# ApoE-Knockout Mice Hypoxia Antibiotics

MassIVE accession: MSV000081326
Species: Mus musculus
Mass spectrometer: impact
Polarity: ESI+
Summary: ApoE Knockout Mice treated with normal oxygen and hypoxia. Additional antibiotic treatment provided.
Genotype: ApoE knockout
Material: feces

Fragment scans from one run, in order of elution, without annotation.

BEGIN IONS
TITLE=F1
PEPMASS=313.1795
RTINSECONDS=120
103.056 159
110.072 121
120.082 999
142.121 145
167.080 124
204.139 137
207.115 146
209.133 157
219.114 170
313.180 147
END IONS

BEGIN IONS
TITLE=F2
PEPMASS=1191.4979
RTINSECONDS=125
337.253 112
462.267 999
463.269 226
480.277 694
481.279 234
498.288 525
499.291 175
516.299 151
1013.575 105
1031.583 117
END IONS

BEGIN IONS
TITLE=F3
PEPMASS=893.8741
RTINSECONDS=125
319.242 98
337.252 217
462.267 999
463.270 360
464.267 110
478.257 85
480.276 483
481.280 135
498.286 292
499.291 75
END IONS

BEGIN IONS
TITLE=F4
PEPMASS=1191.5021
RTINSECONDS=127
337.251 147
462.265 999
463.269 310
480.277 920
481.280 295
498.286 644
499.291 202
516.298 146
1013.580 103
1031.584 122
END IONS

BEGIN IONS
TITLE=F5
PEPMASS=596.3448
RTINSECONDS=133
343.166 390
344.173 999
345.176 450
346.178 67
468.248 118
469.253 137
470.262 122
593.330 154
594.334 165
END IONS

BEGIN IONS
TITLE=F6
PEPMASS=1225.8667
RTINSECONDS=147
337.253 57
353.247 47
355.264 482
356.267 118
373.274 999
374.277 245
389.268 54
391.283 130
END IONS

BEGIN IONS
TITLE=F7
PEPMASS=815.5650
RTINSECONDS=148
335.237 195
353.248 999
354.251 205
355.263 704
356.267 159
371.259 633
373.274 560
389.269 574
390.272 156
407.279 286
END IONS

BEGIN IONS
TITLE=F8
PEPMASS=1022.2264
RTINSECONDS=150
337.253 67
355.264 650
356.267 154
373.274 999
374.277 223
391.284 625
392.287 141
817.579 44
END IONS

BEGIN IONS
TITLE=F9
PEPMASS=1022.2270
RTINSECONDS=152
337.253 79
355.264 645
356.267 157
373.274 999
374.277 210
391.284 580
392.287 157
END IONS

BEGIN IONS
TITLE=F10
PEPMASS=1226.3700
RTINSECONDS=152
355.264 500
356.267 140
371.257 84
373.274 999
374.277 271
389.268 109
391.284 852
392.287 208
407.279 145
817.578 105
END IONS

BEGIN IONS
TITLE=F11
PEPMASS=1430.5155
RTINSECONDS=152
355.264 498
356.267 113
373.274 982
374.277 258
389.269 126
391.284 999
392.288 342
407.278 191
817.577 223
818.582 160
END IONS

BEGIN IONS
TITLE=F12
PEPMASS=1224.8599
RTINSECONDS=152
353.247 102
355.263 562
356.267 148
371.257 143
373.274 999
374.276 249
389.268 165
391.284 816
392.288 202
407.279 224
END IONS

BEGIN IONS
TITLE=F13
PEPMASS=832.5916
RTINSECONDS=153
353.248 940
355.263 653
371.257 888
373.272 704
389.267 999
390.270 306
391.283 341
407.279 935
408.283 284
429.261 513
END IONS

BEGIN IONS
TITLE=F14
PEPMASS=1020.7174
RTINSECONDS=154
337.254 99
355.263 680
356.267 215
371.257 95
373.274 999
374.277 299
389.268 169
391.285 556
392.286 153
407.280 208
END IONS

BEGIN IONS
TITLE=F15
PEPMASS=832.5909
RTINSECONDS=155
355.263 254
356.266 49
373.274 999
374.277 182
391.284 65
426.320 92
END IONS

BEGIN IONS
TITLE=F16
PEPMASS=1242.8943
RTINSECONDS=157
355.264 165
356.267 49
373.275 999
374.278 186
391.284 91
426.322 455
427.324 105
799.570 45
817.580 254
818.584 129
END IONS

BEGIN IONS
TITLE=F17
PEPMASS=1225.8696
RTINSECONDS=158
355.264 325
356.267 73
373.275 999
374.278 225
391.284 47
817.581 149
818.584 65
END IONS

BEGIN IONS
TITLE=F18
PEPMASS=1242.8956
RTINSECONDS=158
355.264 332
356.267 79
373.275 999
374.278 225
391.284 112
426.322 697
427.325 160
431.277 58
817.580 317
818.584 148
END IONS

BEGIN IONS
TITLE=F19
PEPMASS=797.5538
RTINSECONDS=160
337.251 100
353.249 205
355.264 999
356.267 202
357.274 93
371.259 154
373.273 543
374.274 90
389.267 189
391.283 75
END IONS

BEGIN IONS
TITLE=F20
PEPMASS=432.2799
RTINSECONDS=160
133.102 285
135.114 149
147.120 157
159.117 221
171.122 151
173.133 155
429.260 149
430.266 186
430.319 198
432.280 999
END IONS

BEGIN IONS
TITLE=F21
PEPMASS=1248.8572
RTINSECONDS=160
355.263 223
356.267 270
373.274 659
374.277 457
426.320 307
427.324 309
431.277 999
432.280 239
449.288 179
839.562 284
END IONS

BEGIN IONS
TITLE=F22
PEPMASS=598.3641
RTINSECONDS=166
124.077 42
180.103 999
181.105 222
303.169 140
304.173 67
END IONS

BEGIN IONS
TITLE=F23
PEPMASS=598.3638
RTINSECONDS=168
180.103 999
181.106 253
303.171 132
304.173 74
END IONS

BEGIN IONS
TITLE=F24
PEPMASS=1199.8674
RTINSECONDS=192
415.282 999
416.285 259
433.293 260
434.296 79
807.573 137
808.575 81
END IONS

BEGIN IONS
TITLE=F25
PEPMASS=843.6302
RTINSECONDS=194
159.120 77
289.220 77
357.279 395
358.284 173
379.300 63
397.309 659
398.313 171
415.319 999
416.324 249
417.327 93
END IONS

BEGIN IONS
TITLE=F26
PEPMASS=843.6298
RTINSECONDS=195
159.117 96
289.215 90
357.280 448
379.294 145
397.310 592
398.317 360
413.301 90
415.320 999
416.322 459
417.319 105
END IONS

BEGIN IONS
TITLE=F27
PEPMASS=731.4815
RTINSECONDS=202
184.075 135
321.183 908
322.187 205
337.234 65
339.193 999
340.193 71
341.201 65
413.268 194
415.283 138
729.429 74
END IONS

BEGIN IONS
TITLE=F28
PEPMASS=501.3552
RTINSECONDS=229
105.110 116
184.076 331
185.075 194
186.081 140
195.005 137
438.197 116
459.246 110
498.380 108
499.378 121
501.352 999
END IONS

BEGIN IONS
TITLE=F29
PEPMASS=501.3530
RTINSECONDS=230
79.053 101
184.076 248
185.080 170
185.135 94
194.988 96
197.082 111
277.174 124
342.210 99
499.370 240
501.358 999
END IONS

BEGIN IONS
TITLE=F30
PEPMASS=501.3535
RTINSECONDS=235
79.054 86
90.043 96
128.090 100
201.164 90
204.141 88
209.122 92
499.284 88
499.344 127
499.378 117
501.353 999
END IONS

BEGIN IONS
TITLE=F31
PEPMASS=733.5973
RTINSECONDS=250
97.066 98
135.116 103
171.142 112
184.074 999
185.078 149
207.160 103
245.227 149
399.334 139
438.097 112
599.366 98
END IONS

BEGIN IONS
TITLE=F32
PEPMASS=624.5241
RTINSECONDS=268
323.256 999
324.259 173
622.028 300
END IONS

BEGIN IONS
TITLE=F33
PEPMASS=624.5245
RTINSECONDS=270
323.256 999
324.259 223
477.990 46
540.005 101
558.016 46
622.028 811
END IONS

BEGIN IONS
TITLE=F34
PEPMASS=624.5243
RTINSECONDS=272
323.256 390
324.260 86
393.972 41
475.993 43
477.991 57
540.005 162
558.016 50
622.029 999
END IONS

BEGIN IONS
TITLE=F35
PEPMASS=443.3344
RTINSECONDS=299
123.122 45
145.099 42
149.099 41
165.093 97
181.021 52
189.143 42
197.132 42
243.177 42
425.358 41
443.336 999
END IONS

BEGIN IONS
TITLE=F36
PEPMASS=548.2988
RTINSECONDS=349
85.028 87
91.058 99
119.086 999
120.090 197
133.068 488
145.110 87
185.901 90
203.110 81
237.096 81
263.131 181
END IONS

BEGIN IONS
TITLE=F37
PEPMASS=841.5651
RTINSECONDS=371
184.076 134
201.149 111
241.141 93
423.270 173
441.285 424
442.282 122
623.407 173
624.415 76
641.427 172
841.562 999
END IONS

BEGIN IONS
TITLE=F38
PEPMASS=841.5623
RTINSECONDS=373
146.983 150
184.073 88
423.270 167
441.285 196
623.412 74
624.412 64
641.422 112
642.430 91
782.542 57
841.565 999
END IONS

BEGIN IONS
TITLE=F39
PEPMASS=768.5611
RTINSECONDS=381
86.097 150
146.983 279
184.075 999
579.320 92
585.488 138
707.494 95
709.462 95
710.459 97
766.566 97
768.550 153
END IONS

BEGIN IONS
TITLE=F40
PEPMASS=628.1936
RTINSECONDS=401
223.066 631
225.044 714
267.000 320
285.011 495
299.062 517
355.070 999
357.068 346
359.027 508
371.102 348
373.080 346
END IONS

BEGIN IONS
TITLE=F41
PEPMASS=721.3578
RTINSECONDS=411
117.095 39
119.088 137
121.096 34
172.017 38
184.075 273
185.077 96
186.105 38
621.407 35
677.235 50
721.353 999
END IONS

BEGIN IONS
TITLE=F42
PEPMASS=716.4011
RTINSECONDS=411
111.046 79
119.086 999
129.057 77
133.066 165
171.052 113
171.120 68
184.075 96
263.118 96
303.179 169
699.370 79
END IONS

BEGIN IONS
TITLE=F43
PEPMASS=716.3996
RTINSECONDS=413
91.055 89
119.085 999
120.089 182
133.067 112
171.015 132
184.073 200
199.114 86
263.117 115
303.180 126
411.199 82
END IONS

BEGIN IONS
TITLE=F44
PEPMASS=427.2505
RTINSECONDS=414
164.983 304
165.093 257
179.003 252
180.986 307
197.011 389
213.007 400
214.987 257
229.000 509
232.997 747
247.014 999
END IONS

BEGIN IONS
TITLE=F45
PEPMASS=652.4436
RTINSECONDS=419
82.947 76
105.036 82
150.095 90
184.073 103
218.155 999
219.156 115
435.203 73
435.300 968
436.309 311
618.610 92
END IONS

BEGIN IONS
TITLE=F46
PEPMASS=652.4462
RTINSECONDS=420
184.074 128
188.085 87
218.155 999
219.157 183
264.208 102
264.271 283
265.273 261
435.299 677
436.305 218
437.308 98
END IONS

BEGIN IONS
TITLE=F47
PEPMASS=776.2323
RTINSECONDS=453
223.063 549
225.041 284
285.011 372
299.062 329
355.070 999
356.068 359
357.072 232
359.030 313
371.098 388
429.088 250
END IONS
